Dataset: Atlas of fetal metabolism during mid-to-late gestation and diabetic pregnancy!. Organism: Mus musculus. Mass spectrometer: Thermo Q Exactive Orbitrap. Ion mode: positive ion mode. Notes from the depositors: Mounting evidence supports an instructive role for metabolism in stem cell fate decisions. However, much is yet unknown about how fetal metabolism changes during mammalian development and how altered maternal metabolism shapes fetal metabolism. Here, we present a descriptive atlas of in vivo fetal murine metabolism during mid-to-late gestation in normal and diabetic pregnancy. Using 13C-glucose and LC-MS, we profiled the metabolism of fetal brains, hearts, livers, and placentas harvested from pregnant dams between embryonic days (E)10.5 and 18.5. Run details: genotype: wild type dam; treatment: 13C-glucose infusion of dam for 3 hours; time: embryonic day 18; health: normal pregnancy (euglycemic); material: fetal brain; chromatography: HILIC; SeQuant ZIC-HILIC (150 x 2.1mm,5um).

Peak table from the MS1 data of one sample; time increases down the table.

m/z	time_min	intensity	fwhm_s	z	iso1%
480.8548	18.59	2.2e4	14	-	-
268.9010	18.59	1.8e4	14	-	-
440.8369	18.59	1.8e4	14	-	-
224.9116	18.59	1.6e4	14	-	-
84.9115	18.59	1.5e4	28	-	-
306.8568	18.65	5.7e4	14	-	-
350.8464	18.65	5.2e4	14	-	-
558.8287	18.65	4.1e4	14	-	-
412.8466	18.65	3.9e4	14	-	-
308.8806	18.65	8.9e3	20	-	-
266.8645	18.71	1.4e5	17	-	-
328.8646	18.71	7.1e4	17	-	-
366.8202	18.71	4.1e4	17	-	-
428.8204	18.71	4.0e4	17	-	-
322.8307	18.71	3.9e4	20	-	-
574.8027	18.71	3.8e4	14	-	-
612.7586	18.71	3.1e4	10	-	-
212.1039	18.71	2.4e4	45	-	-
390.8647	18.71	1.8e4	17	-	-
268.8625	18.71	1.8e4	14	-	-
272.0318	18.71	1.6e4	44	-	-
490.8205	18.71	1.6e4	14	-	-
228.0058	18.71	1.0e4	48	-	-
144.9208	18.71	9.5e3	17	-	-
185.1532	18.71	6.7e3	333	-	-
167.0463	18.71	6.2e3	197	-	-
202.8913	18.77	5.0e4	27	-	-
306.8827	18.77	4.5e4	27	-	-
590.7765	18.77	4.0e4	17	-	-
628.7326	18.77	3.1e4	17	-	-
728.6878	18.77	2.5e4	17	-	-
406.8388	18.77	2.4e4	27	-	-
346.8363	18.77	2.0e4	27	-	-
528.7766	18.77	1.9e4	14	-	-
404.7760	18.77	1.3e4	20	-	-
690.7315	18.77	1.2e4	13	-	-
730.6866	18.77	1.1e4	13	-	-
136.9458	18.77	9.3e3	34	-	-
666.6881	18.77	8.7e3	13	-	-
282.8384	18.82	1.5e5	27	-	-
122.9453	18.82	1.4e5	34	-	-
344.8385	18.82	7.7e4	27	-	-
606.7504	18.82	5.3e4	34	-	-
80.9541	18.82	4.6e4	34	-	-
244.8827	18.82	3.9e4	31	-	-
644.7062	18.82	3.9e4	38	-	-
284.8365	18.82	3.5e4	27	-	-
544.7507	18.82	2.6e4	27	-	-
608.7483	18.82	1.9e4	30	-	-
646.7047	18.82	1.7e4	38	-	-
828.6435	18.82	1.6e4	20	-	-
928.5983	18.82	1.2e4	24	-	-
384.7923	18.82	1.2e4	34	-	-
94.9258	18.82	1.2e4	20	-	-
482.7501	18.82	1.1e4	41	-	-
602.7143	18.82	9.1e3	31	-	-
178.9023	18.82	9.0e3	24	-	-
444.7944	18.88	5.1e4	31	-	-
382.7942	18.88	4.3e4	27	-	-
338.8046	18.88	3.1e4	31	-	-
421.1716	18.88	2.4e4	75	-	-
706.7056	18.88	2.2e4	27	-	-
160.9079	18.88	2.0e4	24	-	-
400.7662	18.88	1.8e4	34	-	-
160.9550	18.88	1.7e4	34	-	-
806.6618	18.88	1.7e4	41	-	-
446.7920	18.88	1.6e4	27	-	-
273.0724	18.88	1.3e4	44	-	-
124.9434	18.88	1.1e4	34	-	-
633.7141	18.88	1.1e4	38	-	-
626.7232	18.88	1.1e4	38	-	-
708.7042	18.88	1.0e4	31	-	-
682.6608	18.88	9.8e3	62	-	-
946.5712	18.88	9.2e3	34	-	-
302.8084	18.88	7.6e3	17	-	-
250.0931	18.88	7.5e3	41	-	-
508.7928	18.88	7.5e3	20	-	-
250.1551	18.88	6.9e3	38	-	-
866.5965	18.88	6.8e3	31	-	-
246.8810	18.88	6.5e3	13	-	-
672.6686	18.88	6.5e3	20	-	-
360.8123	18.94	1.8e5	24	-	-
322.8566	18.94	1.6e5	27	-	-
218.8651	18.94	1.2e5	27	-	-
243.9796	18.94	1.1e5	41	-	-
460.7682	18.94	8.5e4	44	-	-
300.8103	18.94	7.8e4	24	-	-
277.0937	18.94	7.6e4	79	1	15
198.9221	18.94	6.8e4	58	-	-
422.8125	18.94	6.2e4	27	-	-
232.0394	18.94	5.9e4	72	-	-
262.8547	18.94	5.9e4	27	-	-
398.7682	18.94	5.6e4	38	-	-
522.7685	18.94	5.5e4	38	-	-
362.8102	18.94	4.8e4	24	-	-
176.8684	18.94	4.0e4	20	-	-
354.7783	18.94	3.9e4	27	-	-
240.8727	18.94	3.6e4	27	-	-
137.9798	18.94	3.5e4	100	-	-
176.8828	18.94	3.3e4	24	-	-
324.8544	18.94	3.1e4	27	-	-
744.6618	18.94	2.9e4	41	1	34
722.6793	18.94	2.7e4	55	-	-
176.8134	18.94	2.5e4	24	-	-
576.6977	18.94	2.5e4	55	-	-
176.8993	18.94	2.4e4	17	-	-
506.7945	18.94	2.4e4	27	-	-
153.9573	18.94	2.3e4	100	-	-
222.9011	18.94	2.1e4	23	-	-
524.7666	18.94	2.0e4	27	-	-
424.8103	18.94	2.0e4	24	-	-
164.8971	18.94	1.9e4	23	-	-
176.8646	18.94	1.7e4	24	-	-
782.6161	18.94	1.4e4	51	-	-
944.5746	18.94	1.4e4	38	-	-
245.9780	18.94	1.3e4	38	-	-
356.7764	18.94	1.2e4	31	-	-
198.8979	18.94	1.2e4	20	-	-
691.6792	18.94	1.2e4	44	-	-
582.7056	18.94	1.1e4	27	-	-
711.6561	18.94	1.1e4	48	-	-
753.6472	18.94	1.0e4	31	-	-
800.5882	18.94	9.7e3	44	-	-
420.7505	18.94	9.4e3	68	-	-
340.8027	18.94	9.2e3	30	-	-
200.9204	18.94	9.0e3	48	-	-
653.6915	18.94	8.9e3	34	-	-
808.6593	18.94	8.9e3	20	-	-
694.6822	18.94	8.5e3	20	-	-
592.7234	18.94	8.0e3	20	-	-
783.6472	18.94	7.7e3	31	-	-
579.7013	18.94	7.6e3	27	-	-
864.5901	18.94	6.4e3	27	-	-
314.7860	18.99	1.7e5	24	-	-
238.8747	18.99	1.5e5	24	-	-
140.9171	18.99	1.2e5	27	-	-
288.0055	18.99	1.1e5	58	1	8
438.7864	18.99	1.0e5	24	-	-
180.8709	18.99	8.5e4	24	-	-
234.8390	18.99	7.8e4	24	-	-
622.7242	18.99	7.5e4	62	1	10
476.7422	18.99	7.1e4	55	-	-
79.9901	18.99	6.9e4	24	-	-
638.6979	18.99	6.8e4	55	-	-
378.7841	18.99	6.4e4	31	-	-
316.7840	18.99	5.9e4	24	-	-
538.7423	18.99	5.5e4	55	-	-
660.6798	18.99	5.3e4	58	1	22
560.7241	18.99	3.7e4	55	1	22
760.6356	18.99	3.6e4	55	-	-
414.7427	18.99	3.4e4	55	-	-
440.7843	18.99	3.3e4	27	-	-
640.6964	18.99	3.3e4	62	1	52
478.7402	18.99	3.2e4	55	-	-
462.7662	18.99	3.1e4	27	-	-
676.6533	18.99	2.6e4	55	-	-
370.7524	18.99	2.6e4	27	-	-
94.9194	18.99	2.4e4	24	-	-
540.7404	18.99	2.4e4	48	-	-
738.6532	18.99	2.4e4	55	-	-
822.6358	18.99	1.9e4	51	-	-
762.6350	18.99	1.9e4	51	-	-
860.5920	18.99	1.9e4	38	1	68
844.6178	18.99	1.9e4	38	1	45
98.9260	18.99	1.7e4	27	-	-
416.7404	18.99	1.6e4	51	-	-
280.8267	18.99	1.6e4	24	-	-
94.9324	18.99	1.5e4	27	-	-
157.9791	18.99	1.4e4	82	-	-
724.6787	18.99	1.3e4	51	1	65
611.7013	18.99	1.3e4	31	-	-
838.6099	18.99	1.2e4	51	-	-
498.7244	18.99	1.2e4	48	-	-
792.6346	18.99	1.2e4	31	-	-
578.6957	18.99	1.2e4	51	-	-
94.9412	18.99	1.2e4	24	-	-
351.1299	18.99	1.2e4	86	-	-
734.6690	18.99	1.1e4	34	-	-
733.6705	18.99	1.1e4	31	-	-
250.0365	18.99	1.1e4	72	-	-
372.7503	18.99	9.8e3	31	-	-
960.5484	18.99	9.8e3	45	-	-
784.6483	18.99	9.5e3	20	-	-
178.8646	18.99	9.5e3	14	-	-
898.5468	18.99	9.5e3	45	-	-
350.0056	18.99	9.4e3	58	-	-
699.6664	18.99	9.3e3	38	-	-
250.0059	18.99	9.0e3	61	-	-
842.6119	18.99	8.8e3	38	-	-
436.7235	18.99	8.5e3	55	-	-
380.7824	18.99	8.4e3	51	-	-
81.9882	18.99	8.3e3	17	-	-
664.6779	18.99	7.7e3	44	-	-
149.0593	18.99	7.1e3	290	-	-
401.1189	18.99	6.8e3	14	-	-
166.1433	18.99	6.7e3	312	-	-
172.9188	19.05	3.3e4	79	-	-
176.9016	19.05	1.8e4	27	-	-
678.6517	19.05	1.8e4	55	-	-
740.6523	19.05	1.6e4	48	1	69
